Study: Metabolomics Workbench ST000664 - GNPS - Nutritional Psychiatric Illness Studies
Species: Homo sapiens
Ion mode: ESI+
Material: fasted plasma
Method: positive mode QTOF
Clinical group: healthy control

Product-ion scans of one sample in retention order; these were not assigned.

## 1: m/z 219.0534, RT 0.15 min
- 54.9838 4
- 71.9480 3
- 98.9694 100
- 116.9786 3
- 158.9861 25
- 159.0228 17
- 176.9958 4

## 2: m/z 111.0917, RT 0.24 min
- 54.0322 8
- 56.0481 22
- 68.0469 3
- 70.0624 8
- 81.0401 32
- 83.0561 18
- 94.0594 4
- 95.0550 26
- 96.0629 100

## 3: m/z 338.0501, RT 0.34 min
- 71.0340 22
- 73.0307 5
- 88.0588 18
- 90.0559 4
- 105.0836 4
- 177.0321 100
- 179.0291 99
- 230.0323 4
- 232.0291 8
- 283.0331 3
- 285.0305 13

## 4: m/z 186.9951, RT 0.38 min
- 104.9925 100
- 112.8966 13
- 186.9948 24

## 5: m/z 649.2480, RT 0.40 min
- 112.8956 19
- 136.9390 32
- 218.9429 20
- 234.9131 18
- 255.1098 25
- 292.8756 46
- 294.8739 32
- 299.1373 23
- 332.8918 22
- 354.9788 36
- 468.9326 20
- 484.9692 21
- 566.9320 24
- 649.2449 100

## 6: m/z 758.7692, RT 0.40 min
- 136.9397 21
- 218.9428 35
- 234.9167 29
- 300.9473 51
- 308.8473 19
- 316.9191 90
- 398.9250 24
- 464.7880 32
- 480.9265 72
- 496.8958 35
- 562.7606 29
- 562.9263 38
- 578.9006 100
- 660.9058 45

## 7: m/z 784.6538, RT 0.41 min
- 234.9164 32
- 268.8305 34
- 292.8752 89
- 294.8722 38
- 308.8507 34
- 310.8450 51
- 316.9146 31
- 332.8931 47
- 490.8252 83
- 506.7621 39
- 506.8091 44
- 588.7990 100
- 604.7685 78
- 686.7835 45

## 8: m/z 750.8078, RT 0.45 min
- 234.9163 18
- 292.8742 91
- 308.8510 19
- 316.9164 32
- 332.8927 14
- 398.9189 14
- 456.8800 16
- 472.8494 80
- 488.8262 19
- 554.8600 43
- 570.8284 58
- 652.8123 20
- 652.8339 28
- 750.8080 100

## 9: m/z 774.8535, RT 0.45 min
- 136.9389 17
- 218.9428 30
- 234.9159 28
- 300.9441 23
- 316.9186 87
- 332.8931 25
- 398.9207 31
- 414.8961 21
- 480.9274 31
- 496.8995 66
- 578.8973 46
- 594.8726 71
- 676.8737 20
- 774.8488 100

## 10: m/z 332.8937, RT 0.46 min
- 136.9396 100
- 234.9165 69
- 332.8938 18

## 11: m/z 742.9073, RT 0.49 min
- 136.9385 25
- 218.9402 20
- 292.8886 48
- 300.9490 66
- 316.9099 37
- 316.9257 18
- 382.9403 29
- 425.1348 18
- 464.9411 19
- 480.9261 32
- 546.7857 48
- 562.9301 100
- 682.7032 38
- 742.9092 24

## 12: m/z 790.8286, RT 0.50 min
- 160.9024 19
- 234.9152 39
- 316.9206 100
- 387.1854 43
- 398.9221 59
- 404.2089 67
- 414.8856 45
- 496.8398 25
- 512.8659 42
- 534.8438 25
- 594.8680 72
- 610.8592 27
- 692.8708 39
- 730.8226 40

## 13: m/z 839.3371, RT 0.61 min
- 425.1364 29
- 453.1677 100
- 839.3399 11

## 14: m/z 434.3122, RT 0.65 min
- 59.0621 6
- 107.0851 4
- 119.0852 43
- 120.0884 28
- 121.0917 7
- 135.0794 16
- 136.0830 12
- 137.0858 5
- 282.1406 5
- 283.1418 7
- 416.2131 4
- 417.2174 100
- 434.3107 42

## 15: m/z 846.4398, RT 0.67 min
- 119.0851 11
- 135.0799 3
- 281.1382 7
- 415.2106 100
- 432.2372 43
- 846.4424 16

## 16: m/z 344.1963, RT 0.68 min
- 59.0623 100
- 60.0837 4
- 85.0285 16
- 152.0596 4
- 174.9904 4
- 201.0544 32
- 215.0274 4
- 241.2336 11
- 286.1439 70
- 327.0129 11
- 327.0778 52
- 327.1101 3
- 327.2118 8
- 344.1948 93

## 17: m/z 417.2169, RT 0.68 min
- 119.0850 79
- 120.0885 57
- 121.0914 13
- 135.0801 7
- 136.0837 4
- 417.2171 100

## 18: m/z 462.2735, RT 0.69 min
- 119.0856 31
- 120.0887 20
- 121.0916 6
- 135.0741 4
- 135.0809 3
- 136.0840 5
- 194.1179 3
- 282.1389 3
- 399.1967 5
- 416.2123 7
- 417.2135 65
- 445.2155 10
- 445.3242 3
- 462.2747 100

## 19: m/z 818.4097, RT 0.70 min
- 119.0849 13
- 135.0798 3
- 281.1365 6
- 387.1816 35
- 404.2067 12
- 415.2098 100
- 432.2382 48
- 818.4174 22

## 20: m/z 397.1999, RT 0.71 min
- 69.0373 3
- 119.0853 63
- 150.0231 3
- 150.0284 3
- 195.1263 3
- 199.1106 4
- 263.1188 7
- 267.1054 3
- 277.1024 2
- 336.9803 3
- 380.2083 4
- 380.2289 3
- 380.2867 3
- 397.2051 100

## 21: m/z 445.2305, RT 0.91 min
- 59.0619 31
- 119.0847 1
- 364.3279 2
- 374.3304 2
- 384.9808 1
- 392.3216 4
- 400.1898 2
- 427.2905 1
- 427.3270 5
- 428.3392 2
- 445.2370 100

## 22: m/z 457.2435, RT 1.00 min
- 59.0623 100
- 119.0858 15
- 133.0998 14
- 161.1308 49
- 180.9792 14
- 314.9862 13
- 337.2046 22
- 396.9881 18
- 397.1233 12
- 404.3229 18
- 422.3326 18
- 423.2456 17
- 440.2680 24
- 440.3443 12

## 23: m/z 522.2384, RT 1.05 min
- 105.0698 9
- 119.0494 5
- 260.9942 7
- 265.1068 5
- 337.0222 13
- 385.1572 4
- 393.0849 46
- 449.1485 100
- 505.2200 46

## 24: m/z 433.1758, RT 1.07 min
- 119.0848 46
- 120.0877 28
- 129.0490 4
- 135.0788 13
- 136.0812 8
- 147.0628 4
- 195.0343 3
- 281.1479 4
- 282.1419 6
- 392.1754 4
- 415.1995 5
- 416.2139 100
- 416.2541 4
- 433.1707 18

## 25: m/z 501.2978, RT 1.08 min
- 59.0630 37
- 360.2628 57
- 378.3430 10
- 396.9876 10
- 397.0270 3
- 402.3555 7
- 419.1803 100
- 419.2124 15
- 440.9686 14
- 459.1918 4

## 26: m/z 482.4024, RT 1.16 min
- 89.0616 7
- 133.0870 15
- 177.1111 10
- 184.0735 37
- 279.2304 9
- 283.1726 46
- 331.2595 5
- 401.3144 6
- 401.3477 10
- 411.3209 13
- 429.3346 19
- 447.3491 39
- 465.3683 43
- 482.4022 100

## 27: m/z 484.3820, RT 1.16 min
- 88.0771 6
- 89.0616 6
- 133.0878 8
- 263.1270 12
- 327.2022 25
- 397.1989 7
- 403.3569 26
- 413.3387 24
- 421.3646 12
- 421.3788 8
- 431.3513 39
- 449.3612 31
- 467.3655 80
- 484.3849 100

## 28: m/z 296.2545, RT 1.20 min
- 121.0293 3
- 149.0229 100
- 184.0213 3
- 205.0853 10
- 240.0807 4
- 279.1594 14
- 296.2547 94

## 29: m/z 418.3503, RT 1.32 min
- 67.0552 8
- 195.0308 7
- 234.8916 5
- 304.2883 12
- 355.2733 19
- 383.2775 20
- 383.3195 84
- 400.2946 100
- 400.3363 20
- 401.2294 27

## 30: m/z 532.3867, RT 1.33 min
- 133.0857 9
- 233.1870 4
- 277.2195 8
- 321.2101 5
- 403.2363 18
- 435.3597 13
- 452.3879 9
- 452.4030 4
- 469.1817 4
- 471.3226 3
- 473.1895 3
- 473.2173 13
- 515.3560 32
- 532.3923 100
